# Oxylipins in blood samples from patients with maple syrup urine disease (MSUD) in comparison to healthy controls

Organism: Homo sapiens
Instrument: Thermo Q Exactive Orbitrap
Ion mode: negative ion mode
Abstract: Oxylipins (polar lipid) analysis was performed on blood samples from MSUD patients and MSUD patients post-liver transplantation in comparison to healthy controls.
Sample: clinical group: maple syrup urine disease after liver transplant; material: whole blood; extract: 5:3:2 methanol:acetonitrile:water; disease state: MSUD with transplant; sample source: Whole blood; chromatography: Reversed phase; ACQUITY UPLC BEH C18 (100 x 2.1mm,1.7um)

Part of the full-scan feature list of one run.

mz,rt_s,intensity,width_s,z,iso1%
652.384,323,1.3e5,11,1,39
790.416,323,7.9e4,10,1,40
718.358,323,6.1e4,5,1,40
605.281,323,5.8e4,9,2,61
792.431,323,5.3e4,9,-,-
706.358,323,4.3e4,6,-,-
746.461,323,3.9e4,6,-,-
576.366,323,3.8e4,7,-,-
710.354,323,3.6e4,4,-,-
682.359,323,1.8e5,3,1,35
732.374,323,1.2e5,7,1,39
612.368,323,1.1e5,4,1,36
660.389,323,1.0e5,6,1,37
597.283,323,8.0e4,7,2,68
598.291,323,6.6e4,8,2,47
790.525,323,6.3e4,10,1,49
678.399,323,6.1e4,6,-,-
339.215,323,5.5e4,3,-,-
419.318,323,3.9e4,6,-,-
664.420,324,3.7e4,2,-,-
680.342,324,2.2e5,4,1,38
746.390,324,1.9e5,4,1,41
488.315,324,1.3e5,3,1,27
535.305,324,7.7e4,4,-,-
642.379,325,2.3e5,3,1,36
590.383,325,1.4e5,4,1,37
295.189,325,1.2e5,3,-,-
548.298,325,1.2e5,3,1,27
579.330,325,7.8e4,3,-,-
360.193,325,6.6e4,3,-,-
676.383,325,6.2e4,9,-,-
771.394,325,5.3e4,3,-,-
716.415,325,4.6e4,14,-,-
273.207,325,4.3e4,2,-,-
411.348,325,3.7e4,3,-,-
666.399,325,4.2e5,5,1,38
335.244,325,3.0e5,3,1,20
351.221,325,1.7e5,4,1,20
764.508,325,1.0e5,5,1,39
760.405,325,1.0e5,6,1,37
369.301,325,1.0e5,3,-,-
580.326,325,8.0e4,3,-,-
473.201,325,7.5e4,7,-,-
735.392,325,5.2e4,10,-,-
708.374,325,4.9e4,10,-,-
772.325,325,4.9e4,3,-,-
762.457,325,4.9e4,8,1,41
716.342,325,4.7e4,4,-,-
726.459,325,4.7e4,5,-,-
768.396,325,4.0e4,13,-,-
758.389,325,3.9e4,17,-,-
764.400,325,3.8e4,17,-,-
646.409,325,3.7e4,3,-,-
311.260,325,3.6e4,2,-,-
688.348,325,3.6e4,3,-,-
704.338,325,2.4e5,3,-,-
750.566,325,9.2e4,2,1,44
700.345,325,4.0e4,7,-,-
652.323,325,3.8e4,3,-,-
620.329,326,1.8e5,4,1,28
283.264,326,1.4e5,5,1,21
441.279,326,1.4e5,3,1,27
640.292,326,8.8e4,4,1,46
612.389,326,7.0e4,3,-,-
682.341,326,6.7e4,3,1,52
313.239,326,6.3e4,6,-,-
142.092,326,5.7e4,3,-,-
769.376,326,5.7e4,4,-,-
698.321,326,5.4e4,3,-,-
680.415,326,4.5e4,11,-,-
705.341,327,9.2e4,3,-,-
363.221,327,5.0e4,3,-,-
285.244,327,4.2e4,4,-,-
656.394,327,1.1e5,3,1,40
722.461,327,9.1e4,4,1,43
511.401,327,6.1e4,3,-,-
602.383,327,4.9e4,3,-,-
719.398,327,4.3e4,4,-,-
566.349,327,3.9e4,2,-,-
722.389,327,1.8e5,4,1,37
564.331,327,1.7e5,5,1,28
433.333,327,8.2e4,3,1,40
353.216,327,7.7e4,7,-,-
733.515,327,6.5e4,5,1,50
702.363,327,6.2e4,5,1,42
506.326,327,6.0e4,3,-,-
753.383,328,2.3e5,3,1,39
616.399,328,3.9e4,4,-,-
728.378,328,3.6e4,8,-,-
299.259,328,1.0e5,4,1,23
450.299,329,2.7e5,3,1,23
395.220,329,1.6e5,3,1,24
630.378,329,1.4e5,4,-,-
668.394,329,1.3e5,4,1,41
622.373,329,1.3e5,4,1,29
720.374,329,1.1e5,11,1,35
546.282,329,1.0e5,4,1,24
435.275,329,7.1e4,3,-,-
686.404,329,6.3e4,4,-,-
774.420,329,5.4e4,5,1,50
